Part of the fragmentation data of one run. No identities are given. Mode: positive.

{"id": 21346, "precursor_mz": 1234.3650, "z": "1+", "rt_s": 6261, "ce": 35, "peak_list": [[663.177, 26], [671.520, 71], [981.783, 100], [1189.594, 17]]}

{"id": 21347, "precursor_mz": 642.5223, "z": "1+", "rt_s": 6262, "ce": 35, "peak_list": [[215.067, 62], [277.240, 26], [323.374, 25], [356.165, 29], [382.331, 64], [383.281, 14], [523.338, 21], [576.812, 34], [595.354, 46], [596.624, 14], [612.443, 23], [613.218, 27], [626.560, 59], [627.419, 100]]}

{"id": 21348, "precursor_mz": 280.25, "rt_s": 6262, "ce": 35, "peak_list": [[222.182, 6], [249.073, 100]]}

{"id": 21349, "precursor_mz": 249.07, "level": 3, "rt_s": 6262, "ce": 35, "peak_list": [[114.254, 76], [173.104, 83], [175.130, 100]]}

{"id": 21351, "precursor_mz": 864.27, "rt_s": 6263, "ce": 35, "peak_list": [[251.048, 8], [267.073, 11], [281.148, 10], [312.775, 6], [325.150, 5], [341.069, 7], [355.072, 43], [370.811, 23], [429.092, 15], [445.018, 14], [503.103, 14], [567.525, 6], [639.186, 6], [655.317, 8], [656.389, 5], [743.272, 40], [796.452, 8], [802.447, 8], [814.846, 26], [817.696, 5], [845.305, 9], [847.256, 100]]}

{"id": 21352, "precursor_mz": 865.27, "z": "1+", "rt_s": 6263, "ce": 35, "peak_list": [[281.983, 51], [309.115, 12], [311.124, 18], [315.198, 41], [329.313, 41], [355.063, 46], [356.152, 22], [373.132, 26], [418.079, 14], [521.221, 29], [609.481, 22], [671.794, 17], [725.117, 48], [743.202, 100], [744.170, 18], [771.719, 27], [785.174, 34], [833.546, 23], [847.251, 86]]}

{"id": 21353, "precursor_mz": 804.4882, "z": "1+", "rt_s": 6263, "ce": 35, "peak_list": [[237.271, 6], [358.833, 6], [373.226, 4], [417.029, 9], [433.491, 4], [441.312, 7], [478.839, 5], [488.906, 5], [501.393, 10], [507.255, 5], [551.339, 7], [604.387, 5], [655.438, 9], [683.063, 18], [697.660, 5], [743.108, 10], [755.516, 8], [787.217, 100], [788.010, 8]]}

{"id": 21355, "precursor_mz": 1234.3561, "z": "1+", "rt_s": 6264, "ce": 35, "peak_list": [[502.923, 52], [587.270, 67], [665.270, 59], [922.719, 52], [992.193, 48], [1149.802, 100], [1217.109, 38]]}

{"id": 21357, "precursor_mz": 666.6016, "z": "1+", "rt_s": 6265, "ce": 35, "peak_list": [[219.218, 21], [326.185, 39], [367.248, 21], [371.209, 32], [379.299, 30], [404.154, 82], [470.509, 20], [513.722, 40], [536.718, 20], [566.486, 14], [567.399, 36], [578.458, 13], [585.285, 23], [589.381, 52], [603.750, 47], [606.354, 22], [609.418, 27], [617.349, 92], [621.343, 91], [634.542, 15], [635.689, 100], [648.444, 56]]}

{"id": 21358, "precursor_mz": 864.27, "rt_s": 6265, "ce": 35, "peak_list": [[281.140, 24], [324.938, 15], [329.334, 11], [341.172, 11], [355.126, 36], [370.884, 25], [429.151, 7], [459.461, 10], [518.721, 10], [520.780, 25], [543.589, 9], [569.149, 6], [594.322, 11], [611.410, 7], [639.472, 11], [677.422, 9], [743.314, 20], [796.691, 10], [814.732, 18], [829.443, 10], [833.830, 14], [847.208, 100]]}

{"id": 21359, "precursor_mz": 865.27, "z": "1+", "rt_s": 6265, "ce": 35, "peak_list": [[341.003, 9], [356.118, 8], [370.980, 11], [374.949, 5], [429.359, 9], [477.419, 9], [639.369, 5], [731.704, 5], [743.143, 41], [808.067, 6], [814.882, 5], [821.133, 4], [829.405, 8], [831.770, 5], [847.262, 100], [848.117, 19]]}

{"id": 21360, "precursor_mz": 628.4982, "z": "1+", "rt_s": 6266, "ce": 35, "peak_list": [[346.301, 4], [415.322, 7], [507.095, 6], [516.328, 7], [567.342, 6], [596.299, 5], [610.731, 10], [611.386, 100]]}

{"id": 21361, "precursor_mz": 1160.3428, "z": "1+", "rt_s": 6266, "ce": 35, "peak_list": [[341.123, 24], [429.112, 35], [445.077, 72], [503.438, 41], [644.446, 29], [815.734, 20], [940.277, 48], [979.982, 86], [1097.918, 21], [1100.158, 25], [1115.521, 16], [1116.848, 79], [1125.165, 10], [1141.157, 100], [1142.026, 34]]}

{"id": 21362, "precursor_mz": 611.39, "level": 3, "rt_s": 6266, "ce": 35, "peak_list": [[285.584, 40], [373.505, 22], [415.140, 72], [489.270, 56], [507.219, 100]]}

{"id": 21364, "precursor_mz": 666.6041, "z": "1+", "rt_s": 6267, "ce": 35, "peak_list": [[299.355, 7], [309.253, 7], [321.244, 8], [408.915, 15], [412.689, 5], [419.301, 23], [435.317, 12], [583.258, 8], [593.617, 18], [606.515, 6], [617.183, 100], [649.612, 35]]}

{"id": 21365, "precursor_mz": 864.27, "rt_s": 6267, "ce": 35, "peak_list": [[311.141, 17], [341.055, 43], [445.263, 37], [457.994, 13], [476.654, 43], [502.766, 46], [549.423, 20], [551.408, 10], [684.857, 28], [698.879, 27], [779.798, 11], [808.557, 19], [832.776, 10], [834.902, 14], [847.305, 100]]}

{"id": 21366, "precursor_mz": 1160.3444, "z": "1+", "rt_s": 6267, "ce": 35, "peak_list": [[953.944, 40], [976.188, 100], [1074.907, 34]]}

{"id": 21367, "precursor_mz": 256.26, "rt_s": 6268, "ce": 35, "peak_list": [[81.012, 18], [82.941, 5], [88.017, 84], [101.992, 100], [110.973, 11], [113.925, 4], [116.024, 42], [129.960, 14], [131.157, 7], [153.969, 5], [163.103, 37], [165.041, 12], [172.129, 23], [182.069, 8], [200.173, 20], [211.018, 9], [218.894, 17]]}

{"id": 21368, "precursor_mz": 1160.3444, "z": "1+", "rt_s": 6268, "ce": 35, "peak_list": [[355.257, 15], [429.254, 35], [585.835, 52], [645.596, 68], [823.426, 13], [912.881, 21], [937.019, 21], [1095.045, 100]]}

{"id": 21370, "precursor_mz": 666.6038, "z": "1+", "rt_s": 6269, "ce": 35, "peak_list": [[349.042, 32], [365.252, 11], [475.464, 14], [492.565, 9], [505.317, 7], [514.680, 40], [548.422, 33], [565.514, 38], [576.648, 14], [599.670, 30], [609.307, 17], [617.251, 100], [619.655, 12], [633.901, 10], [634.665, 84], [635.456, 14], [649.251, 74], [651.325, 13]]}

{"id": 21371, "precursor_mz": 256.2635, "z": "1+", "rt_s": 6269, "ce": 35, "peak_list": [[80.943, 8], [84.888, 9], [87.874, 100], [92.940, 4], [96.900, 9], [102.044, 81], [116.012, 29], [120.850, 10], [130.077, 33], [135.145, 6], [139.127, 9], [143.942, 39], [147.936, 12], [148.955, 13], [158.107, 20], [163.186, 11], [172.215, 24], [200.227, 33], [238.042, 40]]}

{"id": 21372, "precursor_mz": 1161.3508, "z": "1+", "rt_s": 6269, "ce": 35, "peak_list": [[355.066, 37], [701.326, 43], [951.021, 62], [1059.229, 63], [1073.630, 18], [1081.844, 45], [1137.404, 43], [1143.202, 100]]}

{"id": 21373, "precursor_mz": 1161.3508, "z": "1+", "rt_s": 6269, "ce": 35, "peak_list": [[957.747, 100]]}

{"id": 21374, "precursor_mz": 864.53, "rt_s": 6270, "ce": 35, "peak_list": [[325.294, 55], [328.778, 10], [351.051, 12], [355.186, 48], [362.403, 18], [377.294, 10], [417.247, 11], [504.484, 9], [549.490, 9], [565.173, 9], [639.330, 20], [655.456, 11], [695.426, 30], [727.325, 16], [743.343, 100], [768.870, 22], [785.259, 28], [814.871, 26], [815.752, 12], [817.959, 23], [846.323, 48], [847.363, 54]]}

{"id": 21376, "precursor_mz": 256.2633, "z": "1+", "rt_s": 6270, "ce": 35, "peak_list": [[81.106, 6], [82.948, 12], [87.996, 100], [90.929, 4], [99.952, 6], [102.040, 85], [107.066, 7], [108.960, 22], [114.095, 6], [116.049, 45], [121.105, 6], [130.079, 18], [144.133, 18], [158.180, 7], [172.095, 23], [219.157, 4], [228.205, 7], [239.286, 8]]}

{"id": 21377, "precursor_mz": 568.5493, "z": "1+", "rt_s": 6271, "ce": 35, "peak_list": [[294.319, 5], [318.752, 8], [331.339, 6], [357.373, 8], [389.313, 6], [419.229, 10], [447.362, 8], [465.171, 5], [477.116, 5], [550.698, 100], [551.325, 94], [552.075, 7]]}

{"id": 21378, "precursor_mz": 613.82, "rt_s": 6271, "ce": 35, "peak_list": [[190.215, 17], [271.046, 45], [322.241, 11], [343.379, 18], [357.191, 46], [358.176, 31], [359.116, 9], [363.759, 7], [366.866, 7], [375.432, 26], [434.815, 9], [479.098, 14], [504.756, 17], [564.638, 11], [568.430, 6], [577.827, 28], [582.106, 31], [583.319, 40], [595.504, 84], [596.289, 100]]}

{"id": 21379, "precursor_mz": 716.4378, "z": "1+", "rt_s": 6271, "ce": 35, "peak_list": [[288.085, 6], [309.093, 6], [428.931, 10], [431.082, 6], [567.292, 5], [595.252, 10], [603.571, 9], [655.527, 8], [680.108, 11], [699.398, 100]]}

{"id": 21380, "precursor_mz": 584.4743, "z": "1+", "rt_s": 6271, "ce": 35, "peak_list": [[433.185, 5], [473.904, 5], [530.060, 4], [567.317, 100]]}

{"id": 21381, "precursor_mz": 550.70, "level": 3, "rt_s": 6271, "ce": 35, "peak_list": [[280.128, 6], [298.478, 57], [312.267, 26], [532.120, 9], [534.206, 100], [534.953, 15]]}

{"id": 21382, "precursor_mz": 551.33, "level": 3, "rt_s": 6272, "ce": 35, "peak_list": [[206.982, 21], [243.046, 32], [269.390, 15], [279.376, 25], [289.812, 13], [295.466, 10], [298.541, 100], [313.482, 17], [447.264, 12], [534.660, 77], [535.804, 25]]}

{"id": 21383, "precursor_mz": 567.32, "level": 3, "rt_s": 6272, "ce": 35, "peak_list": [[160.328, 39], [287.049, 42], [313.201, 52], [359.526, 30], [373.411, 100], [404.656, 61], [463.289, 22], [497.998, 15], [538.863, 32]]}

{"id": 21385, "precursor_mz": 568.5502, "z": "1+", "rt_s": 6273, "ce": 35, "peak_list": [[219.225, 4], [330.282, 16], [550.659, 100], [551.449, 42]]}

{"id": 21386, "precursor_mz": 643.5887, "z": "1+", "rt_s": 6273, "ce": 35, "peak_list": [[287.010, 16], [323.047, 24], [336.748, 16], [372.245, 20], [376.229, 18], [382.239, 25], [395.280, 17], [425.522, 23], [434.241, 16], [462.028, 18], [474.854, 22], [507.964, 33], [537.482, 24], [552.328, 20], [571.745, 15], [578.520, 51], [594.725, 63], [607.765, 36], [612.492, 100], [615.418, 29], [625.563, 30], [626.421, 47]]}

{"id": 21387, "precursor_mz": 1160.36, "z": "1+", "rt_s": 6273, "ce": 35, "peak_list": [[499.460, 69], [869.713, 58], [1015.181, 100], [1121.863, 99]]}

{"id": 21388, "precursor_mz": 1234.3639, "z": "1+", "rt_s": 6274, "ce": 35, "peak_list": [[456.180, 18], [501.552, 30], [997.350, 100], [1025.256, 30], [1177.351, 19], [1219.764, 28], [1221.627, 35]]}

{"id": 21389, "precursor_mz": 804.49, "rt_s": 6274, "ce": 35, "peak_list": [[279.240, 7], [373.251, 4], [399.050, 4], [400.967, 5], [451.809, 5], [603.417, 11], [655.181, 22], [681.546, 10], [683.336, 11], [759.323, 39], [761.236, 8], [786.262, 15], [787.327, 100], [787.948, 5]]}

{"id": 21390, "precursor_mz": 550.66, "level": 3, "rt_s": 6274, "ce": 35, "peak_list": [[298.406, 100], [316.116, 32], [514.439, 50], [532.820, 41], [534.531, 13], [535.544, 33]]}

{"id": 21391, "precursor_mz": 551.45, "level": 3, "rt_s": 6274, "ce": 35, "peak_list": [[211.639, 10], [225.244, 12], [237.349, 14], [263.362, 5], [269.240, 13], [278.958, 9], [298.369, 100], [313.224, 16], [447.136, 17], [463.132, 9], [534.652, 43], [535.487, 32]]}

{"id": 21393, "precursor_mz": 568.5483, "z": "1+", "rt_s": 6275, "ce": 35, "peak_list": [[550.756, 100], [551.653, 27]]}

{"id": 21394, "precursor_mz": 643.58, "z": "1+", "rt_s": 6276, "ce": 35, "peak_list": [[234.842, 28], [248.746, 24], [267.001, 79], [279.973, 25], [311.197, 68], [355.102, 32], [415.982, 22], [426.234, 28], [444.121, 27], [460.525, 69], [463.742, 64], [482.887, 79], [508.444, 28], [529.794, 100], [555.484, 71], [569.185, 74], [571.221, 27], [575.954, 47], [590.026, 25], [594.117, 33], [612.512, 95], [625.285, 53]]}

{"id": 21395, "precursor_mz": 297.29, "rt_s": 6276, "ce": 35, "peak_list": [[176.065, 11], [185.090, 6], [205.023, 13], [240.256, 8], [241.219, 5], [250.033, 8], [251.288, 5], [279.169, 100], [281.328, 6]]}

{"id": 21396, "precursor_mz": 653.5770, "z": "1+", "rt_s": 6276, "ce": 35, "peak_list": [[233.014, 11], [254.252, 13], [273.153, 19], [299.684, 18], [321.194, 45], [323.280, 25], [327.167, 33], [355.400, 27], [357.388, 21], [371.369, 36], [431.477, 16], [443.494, 11], [465.439, 22], [473.013, 22], [558.126, 26], [572.325, 14], [589.238, 18], [595.478, 19], [603.935, 100], [607.440, 26], [609.392, 28], [635.519, 96]]}

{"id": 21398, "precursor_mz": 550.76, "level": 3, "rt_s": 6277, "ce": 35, "peak_list": [[281.907, 21], [289.390, 26], [295.406, 26], [296.572, 42], [298.434, 66], [310.658, 16], [311.929, 30], [534.792, 100], [535.645, 78]]}

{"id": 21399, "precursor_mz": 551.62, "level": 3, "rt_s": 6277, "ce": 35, "peak_list": [[199.059, 38], [221.641, 100], [253.150, 40], [298.368, 63], [299.170, 35], [340.966, 73], [534.707, 63], [535.757, 79]]}

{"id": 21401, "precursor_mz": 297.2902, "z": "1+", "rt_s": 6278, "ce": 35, "peak_list": [[155.134, 6], [167.144, 7], [207.230, 6], [221.222, 6], [223.184, 4], [231.081, 13], [237.126, 7], [238.275, 6], [239.216, 8], [241.222, 16], [279.164, 100]]}

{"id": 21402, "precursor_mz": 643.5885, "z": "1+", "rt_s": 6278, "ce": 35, "peak_list": [[203.205, 15], [260.189, 18], [323.289, 51], [338.193, 28], [344.135, 25], [356.181, 10], [368.305, 33], [370.937, 11], [410.231, 18], [429.453, 11], [446.128, 19], [496.430, 12], [503.258, 37], [539.397, 12], [540.729, 22], [562.537, 16], [576.164, 32], [583.689, 20], [608.127, 13], [612.166, 100], [625.413, 41], [626.516, 54]]}

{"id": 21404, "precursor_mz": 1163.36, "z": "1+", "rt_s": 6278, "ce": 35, "peak_list": [[1106.701, 100]]}

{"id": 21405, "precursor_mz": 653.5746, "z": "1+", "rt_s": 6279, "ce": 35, "peak_list": [[215.111, 18], [229.013, 16], [234.898, 20], [255.118, 28], [291.005, 12], [292.008, 31], [318.375, 14], [333.338, 39], [355.306, 25], [369.357, 33], [383.458, 81], [430.253, 16], [443.416, 16], [473.060, 13], [532.530, 19], [549.499, 19], [565.119, 14], [576.158, 27], [583.725, 25], [586.657, 26], [617.319, 15], [635.317, 100]]}

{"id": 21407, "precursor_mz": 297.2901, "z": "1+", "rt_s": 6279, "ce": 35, "peak_list": [[183.178, 5], [189.040, 5], [211.199, 11], [226.950, 7], [239.085, 9], [252.897, 4], [261.250, 5], [279.242, 100]]}

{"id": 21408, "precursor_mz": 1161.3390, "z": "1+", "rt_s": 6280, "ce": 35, "peak_list": [[354.788, 65], [923.368, 100], [925.554, 81], [1012.812, 37]]}

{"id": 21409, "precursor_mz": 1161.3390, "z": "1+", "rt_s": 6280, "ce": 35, "peak_list": [[343.055, 60], [355.082, 26], [397.205, 33], [431.482, 100], [441.668, 22], [519.863, 64], [1059.180, 46], [1111.928, 52], [1112.723, 46]]}

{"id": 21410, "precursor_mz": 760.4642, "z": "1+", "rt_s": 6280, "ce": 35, "peak_list": [[224.958, 6], [311.307, 5], [505.738, 8], [508.035, 4], [561.474, 6], [593.050, 8], [616.410, 11], [639.240, 11], [642.623, 4], [699.511, 11], [725.356, 5], [733.144, 10], [742.382, 18], [743.378, 100]]}

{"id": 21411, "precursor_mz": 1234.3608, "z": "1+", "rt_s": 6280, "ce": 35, "peak_list": [[858.504, 76], [882.050, 100], [901.206, 46], [989.576, 79], [1020.203, 67], [1124.390, 88]]}

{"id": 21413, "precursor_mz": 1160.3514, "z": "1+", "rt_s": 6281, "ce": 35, "peak_list": [[517.519, 32], [625.334, 18], [847.998, 17], [975.790, 17], [1098.937, 20], [1107.733, 100], [1126.806, 31]]}

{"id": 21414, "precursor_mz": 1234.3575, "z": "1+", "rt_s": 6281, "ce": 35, "peak_list": [[704.303, 26], [819.650, 89], [845.472, 100], [1011.318, 63]]}

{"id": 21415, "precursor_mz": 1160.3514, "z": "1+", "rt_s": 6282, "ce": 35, "peak_list": [[414.802, 72], [621.949, 100], [668.911, 32], [932.041, 48]]}

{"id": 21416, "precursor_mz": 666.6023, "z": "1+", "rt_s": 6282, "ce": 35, "peak_list": [[223.060, 17], [236.215, 11], [371.330, 11], [385.057, 28], [393.383, 42], [400.394, 24], [439.229, 100], [459.322, 9], [473.099, 21], [476.461, 23], [489.438, 14], [537.170, 38], [542.360, 18], [593.418, 15], [599.094, 40], [600.304, 13], [608.450, 9], [618.080, 46], [631.705, 20], [632.423, 45], [635.911, 32], [636.702, 12]]}

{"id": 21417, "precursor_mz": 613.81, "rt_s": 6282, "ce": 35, "peak_list": [[198.910, 8], [252.224, 41], [322.204, 7], [345.208, 10], [359.043, 32], [371.188, 10], [411.228, 12], [427.340, 13], [479.206, 64], [500.260, 25], [525.307, 14], [534.470, 21], [537.881, 27], [559.508, 23], [564.251, 54], [581.182, 16], [582.647, 93], [583.464, 13], [594.450, 14], [595.677, 100], [596.452, 57], [597.544, 24]]}

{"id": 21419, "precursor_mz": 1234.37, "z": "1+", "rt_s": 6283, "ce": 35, "peak_list": [[575.362, 100], [658.666, 31], [888.296, 29], [949.721, 8]]}

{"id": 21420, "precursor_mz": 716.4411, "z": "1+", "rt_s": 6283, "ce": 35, "peak_list": [[373.330, 6], [445.163, 12], [460.811, 7], [557.216, 15], [658.310, 9], [660.531, 7], [671.112, 5], [699.319, 100]]}

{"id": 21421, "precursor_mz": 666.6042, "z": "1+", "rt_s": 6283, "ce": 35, "peak_list": [[300.337, 8], [317.048, 9], [321.271, 12], [388.967, 15], [457.482, 13], [574.684, 17], [575.300, 31], [595.701, 14], [597.094, 16], [618.970, 16], [649.641, 100]]}

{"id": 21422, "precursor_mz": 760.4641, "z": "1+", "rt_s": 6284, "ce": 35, "peak_list": [[235.160, 5], [293.116, 14], [311.253, 4], [329.294, 10], [416.904, 7], [435.527, 9], [445.529, 7], [452.127, 12], [455.893, 7], [464.462, 5], [568.314, 6], [639.340, 23], [649.251, 6], [669.959, 5], [713.821, 4], [729.627, 5], [742.006, 7], [743.130, 100], [743.770, 6]]}

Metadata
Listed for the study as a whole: food metagenome, blank sample
Instrument: LTQ-FT (Thermo Fisher Scientific)
Sample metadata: organism: food metagenome; food: Honey
Data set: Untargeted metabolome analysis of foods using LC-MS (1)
